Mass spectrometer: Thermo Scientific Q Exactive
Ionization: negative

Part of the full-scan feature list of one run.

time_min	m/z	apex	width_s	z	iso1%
10.77	180.926	5.4e4	12	-	-
10.80	233.021	1.8e5	38	-	-
10.80	181.009	1.5e5	62	-	-
10.80	232.026	4.4e4	35	-	-
10.82	188.036	9.1e4	33	-	-
10.84	147.986	1.1e5	22	-	-
10.87	332.144	3.5e5	25	1	9
10.89	206.002	1.6e5	45	-	-
10.92	77.015	9.1e4	7	-	-
10.94	130.041	1.1e5	7	-	-
10.94	176.092	6.2e4	10	-	-
10.94	140.964	6.0e4	9	-	-
11.04	77.015	9.1e4	7	-	-
11.06	141.071	6.0e4	4	-	-
11.16	143.991	1.4e5	80	-	-
11.16	141.070	1.2e5	40	-	-
11.16	246.981	5.2e4	59	-	-
11.16	219.977	4.0e4	41	-	-
11.19	236.992	6.6e4	47	-	-
11.21	256.995	1.2e5	42	-	-
11.21	223.020	1.1e5	74	-	-
11.24	240.964	5.0e4	45	-	-
11.24	381.009	4.1e4	24	-	-
11.26	140.963	1.2e5	16	-	-
11.31	223.028	5.8e4	6	-	-
11.31	176.983	4.7e4	42	-	-
11.36	278.043	6.4e4	24	-	-
11.38	77.015	1.1e5	13	-	-
11.38	216.900	6.4e4	17	-	-
11.38	148.970	5.1e4	53	-	-
11.38	193.911	5.1e4	82	-	-
11.38	320.028	4.5e4	17	-	-
11.41	163.040	3.4e5	24	1	10
11.41	338.056	2.5e5	19	-	-
11.41	405.104	1.7e5	27	1	20
11.41	284.051	1.3e5	23	1	12
11.41	322.078	1.2e5	19	-	-
11.41	344.072	1.2e5	31	-	-
11.41	278.034	1.2e5	20	-	-
11.41	361.140	9.7e4	14	1	23
11.41	181.063	9.0e4	27	-	-
11.41	236.024	7.0e4	23	-	-
11.41	399.096	5.3e4	14	-	-
11.41	211.882	5.2e4	57	-	-
11.41	216.043	5.1e4	16	-	-
11.41	586.177	4.5e4	10	-	-
11.41	356.028	4.3e4	22	-	-
11.43	202.048	3.0e5	37	1	9
11.43	119.050	2.5e5	27	-	-
11.43	459.108	7.1e4	16	1	23
11.46	105.989	4.5e5	147	-	-
11.46	238.025	3.6e5	17	-	-
11.46	180.143	3.0e5	12	1	10
11.46	240.022	1.0e5	19	-	-
11.46	420.059	9.2e4	19	-	-
11.46	276.054	6.7e4	29	-	-
11.46	202.987	4.4e4	38	-	-
11.48	130.135	8.0e4	16	-	-
11.48	236.971	7.0e4	47	-	-
11.48	339.059	4.1e4	17	-	-
11.50	124.984	1.4e5	10	-	-
11.50	127.001	9.8e4	44	-	-
11.50	217.105	7.5e4	10	-	-
11.50	147.023	4.8e4	47	-	-
11.53	220.996	1.6e5	39	-	-
11.53	314.946	6.5e4	32	-	-
11.55	202.026	3.5e5	38	1	16
11.55	234.976	2.1e5	42	1	7
11.55	299.006	1.7e5	37	-	-
11.55	283.028	9.1e4	20	-	-
11.55	360.038	6.2e4	20	-	-
11.55	374.992	5.5e4	19	-	-
11.55	359.015	5.2e4	19	-	-
11.58	140.964	1.3e5	16	-	-
11.58	94.972	6.9e4	115	-	-
11.58	213.013	5.1e4	23	-	-
11.58	115.004	4.7e4	21	-	-
11.60	179.990	2.7e5	18	-	-
11.60	162.019	4.1e4	54	-	-
11.62	132.982	2.0e5	19	-	-
11.62	88.004	1.3e5	14	-	-
11.62	77.015	1.3e5	23	-	-
11.62	134.061	1.2e5	11	-	-
11.62	383.138	9.8e4	6	-	-
11.62	380.163	9.6e4	7	-	-
11.62	181.014	6.1e4	6	-	-
11.62	130.135	5.9e4	9	-	-
11.62	320.047	5.3e4	10	-	-
11.62	130.051	5.0e4	15	-	-
11.65	254.170	3.5e5	8	-	-
11.65	281.039	3.3e5	8	-	-
11.65	180.144	3.0e5	17	-	-
11.65	146.046	2.8e5	7	-	-
11.65	116.035	2.6e5	7	-	-
11.65	278.000	2.5e5	31	-	-
11.65	199.055	2.4e5	26	-	-
11.65	93.034	2.3e5	30	-	-
11.65	98.025	1.6e5	24	-	-
11.65	108.022	1.4e5	8	-	-
11.65	360.152	1.4e5	8	-	-
